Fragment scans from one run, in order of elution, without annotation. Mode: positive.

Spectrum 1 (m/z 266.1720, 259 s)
{"Mz": [121.027, 122.033, 149.022, 150.026, 165.002, 192.071, 192.959, 205.086, 206.092, 223.093, 266.172],
 "rel_int": [54, 52, 764, 868, 48, 40, 29, 42, 52, 32, 999]}

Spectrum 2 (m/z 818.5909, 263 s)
{"Mz": [184.072, 635.464, 678.472, 759.459, 782.575, 800.581, 815.940, 818.591],
 "rel_int": [155, 30, 7, 52, 6, 139, 10, 999]}

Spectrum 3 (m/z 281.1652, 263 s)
{"Mz": [65.039, 81.069, 121.028, 122.031, 149.023, 150.026, 151.028, 206.086, 207.090, 222.875, 227.162],
 "rel_int": [38, 33, 107, 63, 577, 855, 999, 86, 64, 39, 59]}

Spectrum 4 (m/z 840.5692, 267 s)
{"Mz": [184.073, 657.505, 755.413, 780.415, 781.500, 784.407, 822.569, 837.866, 840.573],
 "rel_int": [43, 82, 20, 10, 143, 7, 27, 7, 999]}

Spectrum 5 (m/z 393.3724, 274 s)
{"Mz": [57.072, 67.055, 71.089, 81.068, 109.100, 114.135, 149.022, 150.025, 151.028, 167.032, 168.035, 169.038, 267.263, 280.165, 281.168, 376.260, 393.375],
 "rel_int": [91, 108, 51, 54, 702, 43, 889, 987, 504, 103, 57, 128, 33, 68, 218, 247, 999]}

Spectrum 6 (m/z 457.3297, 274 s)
{"Mz": [155.028, 155.043, 173.037, 285.167, 397.294, 415.298, 416.278, 457.332],
 "rel_int": [45, 28, 42, 56, 326, 90, 11, 999]}

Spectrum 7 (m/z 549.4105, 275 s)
{"Mz": [133.100, 137.095, 173.131, 201.162, 204.979, 223.148, 253.191, 265.197, 267.211, 279.208, 317.109, 345.282, 349.246, 411.307, 427.298, 469.351, 489.252, 489.423, 491.372, 517.427, 531.403, 549.409],
 "rel_int": [51, 23, 34, 19, 16, 28, 27, 24, 24, 16, 88, 18, 32, 20, 20, 21, 125, 22, 16, 17, 22, 999]}

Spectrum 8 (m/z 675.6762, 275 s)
{"Mz": [135.117, 184.072, 185.075, 186.078, 303.305, 321.316, 338.341, 615.421, 616.181, 675.675],
 "rel_int": [40, 999, 365, 227, 31, 57, 838, 34, 187, 332]}

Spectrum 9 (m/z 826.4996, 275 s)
{"Mz": [184.072, 185.078, 261.146, 370.173, 390.169, 608.326, 637.468, 723.439, 796.496, 808.500, 808.577, 823.794, 823.840, 826.498],
 "rel_int": [35, 6, 7, 14, 13, 31, 9, 7, 8, 6, 139, 6, 9, 999]}

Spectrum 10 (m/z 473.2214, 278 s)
{"Mz": [147.019, 147.116, 165.030, 210.991, 229.002, 249.067, 305.033, 305.130, 361.096, 361.193, 417.159, 417.255, 473.222],
 "rel_int": [119, 43, 50, 33, 52, 37, 51, 81, 105, 202, 999, 119, 428]}

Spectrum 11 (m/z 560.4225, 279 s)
{"Mz": [88.112, 287.186, 526.893, 542.466, 560.425],
 "rel_int": [297, 10, 10, 24, 999]}

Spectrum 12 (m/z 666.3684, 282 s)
{"Mz": [433.152, 453.123, 509.185, 565.247, 621.310, 666.368],
 "rel_int": [36, 27, 105, 76, 895, 999]}

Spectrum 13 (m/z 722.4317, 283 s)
{"Mz": [102.128, 509.185, 565.247, 621.311, 722.430],
 "rel_int": [316, 86, 69, 969, 999]}

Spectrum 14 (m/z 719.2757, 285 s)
{"Mz": [184.072, 367.100, 385.106, 463.328, 471.091, 643.298, 659.256, 677.272, 701.551, 717.008, 717.240, 719.277],
 "rel_int": [115, 9, 6, 5, 7, 8, 28, 18, 7, 11, 5, 999]}

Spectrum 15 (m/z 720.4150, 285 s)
{"Mz": [100.112, 184.072, 185.077, 271.215, 367.097, 509.192, 579.533, 621.311, 622.174, 660.246, 678.270, 679.266, 696.271, 702.564, 718.083, 720.415],
 "rel_int": [73, 150, 22, 7, 10, 19, 10, 117, 23, 19, 5, 5, 8, 21, 8, 999]}

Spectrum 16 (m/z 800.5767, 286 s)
{"Mz": [184.072, 782.569, 800.578],
 "rel_int": [297, 999, 712]}

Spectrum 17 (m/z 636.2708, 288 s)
{"Mz": [184.071, 265.100, 281.093, 516.493, 522.945, 524.171, 533.339, 544.487, 576.315, 576.356, 576.432, 577.352, 595.403, 600.727, 601.472, 604.468, 618.456, 619.293, 619.448, 619.484, 621.309, 634.420],
 "rel_int": [71, 107, 55, 45, 60, 45, 327, 61, 47, 95, 63, 95, 48, 65, 48, 65, 98, 999, 74, 66, 221, 50]}

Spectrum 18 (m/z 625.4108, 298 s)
{"Mz": [105.069, 119.049, 245.087, 341.303, 503.339, 509.183, 519.331, 565.249, 565.344, 565.356, 607.401, 607.424, 607.504, 625.410],
 "rel_int": [146, 11, 6, 10, 9, 7, 23, 28, 12, 8, 10, 13, 21, 999]}

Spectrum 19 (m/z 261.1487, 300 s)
{"Mz": [98.974, 99.980, 140.001, 140.962, 141.006, 158.993, 159.031, 160.000, 160.037, 177.040, 178.962],
 "rel_int": [999, 157, 349, 47, 373, 50, 463, 397, 323, 52, 105]}

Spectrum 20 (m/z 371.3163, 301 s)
{"Mz": [55.059, 57.071, 59.059, 71.089, 83.049, 101.057, 111.044, 113.135, 129.053, 147.066, 166.948, 241.182, 259.191, 266.995, 336.340, 340.194, 355.204, 371.311],
 "rel_int": [107, 36, 148, 244, 66, 142, 321, 77, 999, 457, 31, 299, 213, 177, 88, 89, 91, 998]}

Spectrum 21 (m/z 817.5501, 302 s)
{"Mz": [163.110, 179.106, 219.173, 364.184, 470.226, 526.289, 576.271, 632.336, 688.398, 744.461, 800.519, 817.550],
 "rel_int": [52, 17, 302, 10, 21, 21, 88, 186, 144, 22, 19, 999]}

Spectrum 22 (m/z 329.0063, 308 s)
{"Mz": [57.074, 69.076, 86.096, 95.088, 98.984, 124.998, 174.991, 176.990, 184.073, 236.236, 250.999, 252.997, 256.263, 264.269, 312.331, 329.003],
 "rel_int": [100, 94, 135, 55, 890, 42, 817, 125, 865, 999, 104, 355, 60, 435, 33, 830]}

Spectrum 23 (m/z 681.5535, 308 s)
{"Mz": [468.476, 474.465, 492.480, 498.486, 509.184, 621.311, 622.478, 679.357, 681.553],
 "rel_int": [16, 19, 21, 199, 12, 31, 349, 11, 999]}

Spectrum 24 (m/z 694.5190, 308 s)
{"Mz": [280.264, 346.020, 348.241, 418.202, 444.215, 448.781, 474.467, 475.466, 492.478, 493.486, 498.488, 579.538, 610.389, 622.474, 624.412, 628.398, 654.415, 664.979, 665.483, 669.460, 692.281, 694.516],
 "rel_int": [20, 7, 9, 6, 10, 24, 89, 20, 92, 15, 13, 43, 7, 6, 6, 9, 31, 84, 45, 15, 7, 999]}

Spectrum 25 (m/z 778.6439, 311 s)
{"Mz": [104.105, 104.112, 184.072, 444.221, 593.512, 595.467, 638.453, 697.509, 697.542, 699.527, 716.506, 773.513, 778.644],
 "rel_int": [81, 17, 290, 20, 9, 70, 15, 38, 25, 32, 39, 70, 999]}

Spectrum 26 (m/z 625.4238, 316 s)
{"Mz": [175.015, 231.076, 275.068, 331.128, 339.292, 387.193, 569.358, 625.423],
 "rel_int": [49, 35, 30, 543, 36, 640, 31, 999]}

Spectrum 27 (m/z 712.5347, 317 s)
{"Mz": [88.113, 124.998, 166.061, 184.073, 262.251, 500.483, 540.478, 653.476, 664.456, 664.473, 695.480, 701.562, 712.529],
 "rel_int": [27, 42, 20, 613, 33, 39, 62, 24, 27, 74, 38, 117, 999]}

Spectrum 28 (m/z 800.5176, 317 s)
{"Mz": [146.982, 184.073, 444.222, 445.224, 500.481, 538.738, 540.476, 617.458, 651.431, 664.472, 681.447, 723.544, 741.450, 782.566, 797.947, 800.527],
 "rel_int": [9, 72, 11, 14, 11, 12, 189, 86, 12, 80, 6, 16, 95, 26, 13, 999]}

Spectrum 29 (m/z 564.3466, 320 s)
{"Mz": [120.993, 133.084, 203.141, 217.158, 219.175, 260.164, 346.176, 546.456, 564.343],
 "rel_int": [22, 23, 41, 37, 712, 360, 361, 35, 999]}

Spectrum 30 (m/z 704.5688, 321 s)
{"Mz": [184.073, 185.076, 186.077, 187.080, 686.561, 702.286, 704.571],
 "rel_int": [297, 134, 100, 18, 14, 12, 999]}

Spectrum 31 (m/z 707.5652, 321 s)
{"Mz": [494.490, 500.484, 518.491, 524.502, 648.495, 707.569],
 "rel_int": [16, 20, 14, 155, 265, 999]}

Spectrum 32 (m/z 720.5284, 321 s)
{"Mz": [86.099, 184.073, 185.079, 262.251, 280.266, 346.010, 370.259, 461.789, 500.484, 501.488, 518.494, 519.502, 524.503, 636.408, 648.494, 650.418, 680.434, 690.998, 691.497, 718.263, 718.693, 720.535],
 "rel_int": [6, 31, 7, 8, 8, 6, 5, 41, 72, 10, 72, 16, 15, 10, 10, 17, 34, 72, 23, 6, 7, 999]}

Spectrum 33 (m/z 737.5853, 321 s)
{"Mz": [184.071, 280.263, 518.490, 554.485, 678.476, 680.418, 697.529, 737.574],
 "rel_int": [297, 10, 10, 61, 26, 30, 15, 999]}

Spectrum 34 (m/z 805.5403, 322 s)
{"Mz": [184.073, 540.476, 622.489, 664.469, 723.542, 746.488, 787.594, 805.550],
 "rel_int": [39, 104, 39, 208, 742, 23, 25, 999]}

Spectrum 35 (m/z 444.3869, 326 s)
{"Mz": [121.098, 139.114, 145.101, 151.074, 165.088, 166.086, 171.115, 185.116, 203.104, 203.128, 315.253, 363.322, 384.186, 427.376, 444.386],
 "rel_int": [91, 239, 59, 61, 42, 250, 43, 794, 35, 230, 200, 94, 129, 790, 999]}

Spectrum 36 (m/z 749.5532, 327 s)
{"Mz": [184.072, 540.474, 566.491, 664.470, 690.483, 723.547, 749.558],
 "rel_int": [15, 53, 156, 17, 258, 8, 999]}

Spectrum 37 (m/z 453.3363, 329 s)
{"Mz": [171.097, 187.036, 407.351, 417.365, 420.354, 435.381, 436.300, 453.334],
 "rel_int": [13, 284, 10, 24, 9, 180, 11, 999]}

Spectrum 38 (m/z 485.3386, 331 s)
{"Mz": [59.062, 467.348, 467.379],
 "rel_int": [323, 999, 143]}

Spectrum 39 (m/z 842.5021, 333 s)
{"Mz": [162.953, 184.073, 459.194, 461.199, 481.232, 500.478, 518.502, 540.305, 542.317, 643.469, 659.441, 711.547, 767.453, 782.554, 783.441, 813.021, 824.613, 839.816, 842.515],
 "rel_int": [14, 31, 9, 6, 10, 6, 9, 22, 10, 31, 39, 12, 15, 21, 176, 6, 8, 8, 999]}

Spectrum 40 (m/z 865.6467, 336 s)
{"Mz": [86.097, 162.956, 184.069, 528.479, 613.478, 623.495, 711.524, 778.536, 780.546, 794.570, 805.537, 806.495, 807.556, 807.580, 836.010, 847.650, 865.649],
 "rel_int": [79, 13, 28, 16, 92, 34, 36, 47, 43, 72, 96, 101, 38, 10, 29, 39, 999]}

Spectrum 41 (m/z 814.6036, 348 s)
{"Mz": [184.073, 609.488, 631.471, 755.464, 756.555, 780.557, 796.619],
 "rel_int": [278, 75, 544, 622, 999, 32, 30]}

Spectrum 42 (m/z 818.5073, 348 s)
{"Mz": [162.955, 179.106, 180.110, 184.072, 219.173, 220.178, 235.169, 339.291, 365.308, 435.186, 457.233, 516.309, 538.289, 635.462, 689.399, 744.457, 745.465, 759.437, 801.542],
 "rel_int": [55, 306, 59, 276, 993, 517, 78, 68, 49, 71, 85, 191, 57, 129, 103, 56, 327, 999, 135]}

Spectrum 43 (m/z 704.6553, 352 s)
{"Mz": [86.097, 125.000, 184.073, 184.958, 185.075, 686.570, 702.314],
 "rel_int": [32, 73, 999, 32, 399, 114, 48]}

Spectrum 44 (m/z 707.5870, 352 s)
{"Mz": [125.000, 184.073, 185.076, 186.077, 187.081, 689.581, 704.586, 707.589],
 "rel_int": [17, 307, 170, 157, 38, 21, 10, 999]}

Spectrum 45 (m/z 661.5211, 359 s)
{"Mz": [264.267, 280.262, 502.499, 520.508, 600.474, 643.517, 661.531],
 "rel_int": [127, 61, 345, 999, 49, 218, 840]}

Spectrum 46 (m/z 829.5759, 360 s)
{"Mz": [86.097, 146.981, 184.073, 624.508, 645.485, 646.490, 758.577, 769.478, 770.483],
 "rel_int": [39, 59, 61, 75, 147, 954, 52, 80, 999]}

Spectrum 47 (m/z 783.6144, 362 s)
{"Mz": [124.999, 184.073, 185.075, 781.052],
 "rel_int": [57, 999, 396, 98]}

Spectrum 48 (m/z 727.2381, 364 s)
{"Mz": [146.980, 522.524, 542.494, 543.494, 544.505, 667.488, 668.497, 725.234],
 "rel_int": [33, 36, 67, 36, 522, 44, 999, 31]}

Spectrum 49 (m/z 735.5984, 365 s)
{"Mz": [184.073, 185.077, 186.078, 502.498, 522.519, 528.515, 546.523, 552.534, 594.514, 669.506, 676.527, 706.020, 733.248, 735.600],
 "rel_int": [276, 112, 78, 12, 30, 37, 27, 146, 19, 10, 301, 28, 10, 999]}

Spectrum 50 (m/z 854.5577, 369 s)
{"Mz": [146.983, 184.073, 355.065, 356.066, 357.066, 358.069, 372.101, 373.105, 431.080, 478.327, 504.123, 622.490, 649.518, 671.502, 769.486, 795.493, 804.554, 819.215, 828.544, 829.557, 836.617, 854.566],
 "rel_int": [7, 62, 8, 7, 16, 14, 9, 13, 9, 12, 7, 16, 14, 115, 8, 120, 20, 7, 7, 23, 16, 999]}

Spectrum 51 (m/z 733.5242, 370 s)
{"Mz": [124.999, 184.073, 185.076, 731.200],
 "rel_int": [33, 999, 286, 46]}

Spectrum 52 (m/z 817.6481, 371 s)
{"Mz": [86.097, 124.999, 184.073, 185.076, 198.088, 478.329, 550.331, 623.500, 632.563, 634.491, 645.487, 746.570, 758.483, 759.580, 769.480, 770.480, 804.559, 805.557, 806.571, 807.574, 817.644],
 "rel_int": [48, 8, 129, 11, 22, 6, 15, 8, 5, 10, 19, 67, 15, 6, 20, 8, 5, 6, 117, 27, 999]}

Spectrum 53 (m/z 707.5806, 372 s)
{"Mz": [184.073, 185.076, 186.078],
 "rel_int": [999, 295, 116]}

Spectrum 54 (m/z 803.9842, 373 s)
{"Mz": [146.982, 184.073, 599.504, 621.487, 745.480],
 "rel_int": [59, 69, 109, 990, 999]}

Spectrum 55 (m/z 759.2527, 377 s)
{"Mz": [86.098, 125.000, 184.073, 184.958, 185.075, 757.129],
 "rel_int": [38, 81, 999, 53, 293, 96]}

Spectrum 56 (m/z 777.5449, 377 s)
{"Mz": [184.072, 185.076, 186.079, 319.191, 362.187, 443.255, 478.261, 478.329, 502.328, 503.334, 575.502, 637.420, 641.260, 649.425, 649.925, 664.271, 737.428, 737.450, 772.503, 775.049, 775.568, 777.542],
 "rel_int": [41, 16, 12, 8, 14, 17, 15, 145, 138, 47, 65, 26, 8, 59, 18, 19, 12, 8, 20, 16, 10, 999]}

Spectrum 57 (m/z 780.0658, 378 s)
{"Mz": [146.981, 184.073, 575.503, 597.485, 721.479, 759.573, 778.035],
 "rel_int": [120, 132, 192, 776, 999, 39, 52]}

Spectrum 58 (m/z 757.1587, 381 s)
{"Mz": [184.073, 185.076],
 "rel_int": [999, 89]}

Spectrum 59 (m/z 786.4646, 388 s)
{"Mz": [124.999, 184.073, 185.075, 186.077, 784.056],
 "rel_int": [51, 999, 556, 273, 102]}

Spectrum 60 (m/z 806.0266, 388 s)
{"Mz": [146.981, 184.073, 601.519, 623.502, 747.495, 803.971],
 "rel_int": [86, 770, 155, 826, 999, 67]}

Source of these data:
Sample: run type: pooled QC; method: QTOF positive mode
Dataset: Metabolomics Workbench ST000685 - GNPS - Lipidomics analysis for human liver cell lines
Tags: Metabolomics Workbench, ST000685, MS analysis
